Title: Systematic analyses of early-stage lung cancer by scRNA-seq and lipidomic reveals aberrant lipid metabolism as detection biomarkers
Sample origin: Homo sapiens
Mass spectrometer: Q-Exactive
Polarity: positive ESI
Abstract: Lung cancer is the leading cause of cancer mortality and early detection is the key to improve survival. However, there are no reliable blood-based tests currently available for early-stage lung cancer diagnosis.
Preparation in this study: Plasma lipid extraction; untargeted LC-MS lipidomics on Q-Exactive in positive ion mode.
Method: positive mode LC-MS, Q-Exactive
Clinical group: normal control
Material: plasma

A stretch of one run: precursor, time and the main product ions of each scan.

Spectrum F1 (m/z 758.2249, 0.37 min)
(503.109 : 36) (429.092 : 29) (359.028 : 43) (344.979 : 28) (299.063 : 100) (225.044 : 30) (167.056 : 44) (91.931 : 35) (91.058 : 74) (73.048 : 48)

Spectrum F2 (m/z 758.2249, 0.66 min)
(503.110 : 24) (429.089 : 31) (359.028 : 39) (299.063 : 100) (239.096 : 27) (225.044 : 22) (184.074 : 24) (167.056 : 52) (91.058 : 54) (73.048 : 52)

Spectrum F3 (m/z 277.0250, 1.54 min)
(277.025 : 32) (259.014 : 41) (213.053 : 100) (195.042 : 23) (165.032 : 34) (147.021 : 11) (117.011 : 23) (113.001 : 60) (83.050 : 36) (71.050 : 9)

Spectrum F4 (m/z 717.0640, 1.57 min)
(342.045 : 33) (340.049 : 63) (338.052 : 29) (289.043 : 33) (287.045 : 73) (285.048 : 28) (181.038 : 52) (179.041 : 100) (177.044 : 35) (71.038 : 15)

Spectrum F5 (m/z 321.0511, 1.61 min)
(321.051 : 35) (196.046 : 5) (195.042 : 100) (183.042 : 2) (179.047 : 3) (165.032 : 19) (127.016 : 21) (113.001 : 19) (83.050 : 46) (71.050 : 5)

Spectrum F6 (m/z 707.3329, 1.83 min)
(611.252 : 7) (556.265 : 6) (555.260 : 8) (524.241 : 16) (492.215 : 19) (404.192 : 14) (403.187 : 100) (388.164 : 19) (373.140 : 24) (194.082 : 6)

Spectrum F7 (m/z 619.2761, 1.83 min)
(322.135 : 11) (321.132 : 100) (102.092 : 2) (59.061 : 10)

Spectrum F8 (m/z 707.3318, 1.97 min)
(556.264 : 9) (555.261 : 8) (524.242 : 14) (492.213 : 17) (404.192 : 15) (403.188 : 100) (388.164 : 19) (373.140 : 25) (194.082 : 6) (59.061 : 18)

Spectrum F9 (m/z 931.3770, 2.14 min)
(518.178 : 15) (517.174 : 100) (438.198 : 3) (437.195 : 20) (195.042 : 2)

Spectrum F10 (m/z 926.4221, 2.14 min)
(496.196 : 13) (495.192 : 100) (439.130 : 29) (415.213 : 16) (313.121 : 9) (195.042 : 50) (181.027 : 14) (135.081 : 15) (119.086 : 52) (83.050 : 23)

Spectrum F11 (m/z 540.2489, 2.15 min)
(540.250 : 14) (496.196 : 17) (495.193 : 100) (439.130 : 29) (313.121 : 10) (195.042 : 80) (189.032 : 10) (181.026 : 12) (165.032 : 12) (83.050 : 35)

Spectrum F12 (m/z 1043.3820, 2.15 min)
(550.204 : 12) (549.201 : 75) (518.178 : 14) (517.174 : 100) (249.050 : 2) (227.068 : 2) (195.042 : 2) (189.032 : 2) (127.016 : 5)

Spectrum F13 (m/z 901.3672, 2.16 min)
(488.167 : 14) (487.164 : 100) (438.199 : 5) (437.195 : 15) (184.074 : 2)

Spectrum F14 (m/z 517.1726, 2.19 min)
(517.175 : 62) (119.086 : 2) (103.132 : 9) (102.129 : 100) (60.082 : 5)

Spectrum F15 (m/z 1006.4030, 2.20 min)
(496.195 : 12) (495.193 : 100) (439.130 : 26) (369.184 : 8) (313.120 : 7) (195.042 : 47) (181.027 : 10) (165.032 : 6) (91.932 : 4) (83.050 : 17)

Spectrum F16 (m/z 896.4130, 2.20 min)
(466.185 : 17) (465.182 : 100) (433.156 : 38) (415.212 : 20) (387.193 : 20) (331.132 : 39) (175.016 : 16) (135.081 : 25) (119.086 : 74) (117.011 : 18)

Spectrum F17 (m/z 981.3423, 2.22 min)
(519.185 : 8) (518.178 : 26) (517.175 : 100) (488.168 : 8) (487.164 : 53) (91.930 : 5)

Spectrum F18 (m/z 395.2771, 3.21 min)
(395.278 : 100) (59.061 : 42)

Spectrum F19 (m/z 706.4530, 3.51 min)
(260.173 : 11) (259.170 : 100) (219.174 : 4) (203.107 : 17) (188.084 : 3) (91.933 : 2) (59.061 : 4) (57.071 : 5)

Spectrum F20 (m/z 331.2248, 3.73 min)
(331.225 : 100) (312.326 : 3) (227.931 : 2) (106.087 : 4) (91.932 : 2) (88.077 : 4) (71.086 : 2) (70.066 : 3) (59.061 : 4) (57.071 : 3)

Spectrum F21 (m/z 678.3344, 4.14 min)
(638.310 : 23) (637.307 : 100) (582.248 : 15) (581.244 : 72) (525.182 : 46) (393.087 : 27) (337.024 : 62) (147.117 : 27) (83.050 : 28) (57.071 : 19)

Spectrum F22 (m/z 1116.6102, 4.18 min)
(703.587 : 5) (659.287 : 7) (481.313 : 19) (480.310 : 96) (462.298 : 28) (340.295 : 14) (339.290 : 100) (184.074 : 5) (104.108 : 5) (91.929 : 7)

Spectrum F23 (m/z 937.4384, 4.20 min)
(902.386 : 3) (865.466 : 3) (660.294 : 19) (659.290 : 100) (525.822 : 3) (302.145 : 9) (301.142 : 100) (104.108 : 3) (91.934 : 5) (91.928 : 10)

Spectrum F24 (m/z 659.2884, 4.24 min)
(659.288 : 100) (353.963 : 3) (217.785 : 3) (91.932 : 12) (59.061 : 4) (58.962 : 2)

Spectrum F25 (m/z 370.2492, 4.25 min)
(370.250 : 24) (335.276 : 16) (334.273 : 100) (320.257 : 3)

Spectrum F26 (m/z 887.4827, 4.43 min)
(691.321 : 5) (651.016 : 4) (569.728 : 4) (228.211 : 4) (219.158 : 27) (218.154 : 100) (184.074 : 15) (175.814 : 3) (104.107 : 5) (91.932 : 29)

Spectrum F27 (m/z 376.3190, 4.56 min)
(376.319 : 100) (125.849 : 4) (91.931 : 7) (90.978 : 4) (89.060 : 5) (87.868 : 3) (59.061 : 7) (57.071 : 8)

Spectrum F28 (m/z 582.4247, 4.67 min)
(525.376 : 4) (524.373 : 22) (185.078 : 3) (184.074 : 100) (125.000 : 6) (104.108 : 2) (86.097 : 12) (60.082 : 2) (59.061 : 3)

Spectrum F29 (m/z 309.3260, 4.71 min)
(309.327 : 100) (149.023 : 1) (131.107 : 4) (119.071 : 1) (103.076 : 26) (101.097 : 1) (91.930 : 4) (89.060 : 1) (87.045 : 1) (59.050 : 9)

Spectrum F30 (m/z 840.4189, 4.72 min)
(723.343 : 12) (598.389 : 3) (578.973 : 3) (538.031 : 3) (184.073 : 3) (140.069 : 100) (122.904 : 2) (91.931 : 4) (86.097 : 2) (74.097 : 12)
